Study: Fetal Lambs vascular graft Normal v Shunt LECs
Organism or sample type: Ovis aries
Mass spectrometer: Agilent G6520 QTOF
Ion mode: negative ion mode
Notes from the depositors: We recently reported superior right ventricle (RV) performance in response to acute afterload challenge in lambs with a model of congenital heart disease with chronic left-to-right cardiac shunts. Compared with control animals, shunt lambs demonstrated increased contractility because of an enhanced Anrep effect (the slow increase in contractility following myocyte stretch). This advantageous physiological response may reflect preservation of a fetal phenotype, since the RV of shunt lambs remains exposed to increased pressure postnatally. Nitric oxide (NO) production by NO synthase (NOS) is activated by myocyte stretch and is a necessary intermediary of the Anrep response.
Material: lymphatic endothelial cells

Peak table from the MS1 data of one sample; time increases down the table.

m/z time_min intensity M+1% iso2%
1054.936 13.08 2.5e3 - -
1160.899 13.08 2.4e3 - -
425.013 13.08 2.2e3 - -
521.031 13.08 2.2e3 - -
431.101 13.08 2.2e3 - -
683.267 13.08 1.5e3 - -
143.098 13.08 1.5e3 - -
439.029 13.10 3.7e3 - -
1032.805 13.10 3.5e3 21 -
273.044 13.10 3.2e3 - -
544.993 13.10 2.2e3 - -
886.849 13.12 5.7e3 - -
714.911 13.12 4.3e3 21 -
455.057 13.12 2.3e3 - -
228.103 13.12 2.3e3 - -
843.008 13.12 1.9e3 - -
1099.779 13.12 1.5e3 - -
1138.770 13.13 3.0e3 - -
671.068 13.13 2.9e3 - -
588.834 13.13 2.0e3 - -
569.956 13.13 1.5e3 - -
992.814 13.15 2.9e3 - -
646.783 13.15 2.4e3 - -
906.843 13.15 1.8e3 - -
970.887 13.15 1.5e3 - -
833.868 13.17 2.1e3 - -
584.981 13.17 1.9e3 - -
959.827 13.17 1.7e3 - -
168.082 13.17 1.7e3 - -
165.065 13.17 1.6e3 - -
398.799 13.17 1.5e3 - -
1098.777 13.18 5.3e3 - -
826.732 13.18 2.2e3 - -
1034.746 13.18 1.6e3 - -
378.921 13.20 2.6e3 - -
242.961 13.20 2.6e3 - -
939.834 13.20 1.9e3 - -
652.788 13.22 5.8e3 - -
853.862 13.22 2.0e3 - -
800.877 13.22 1.6e3 - -
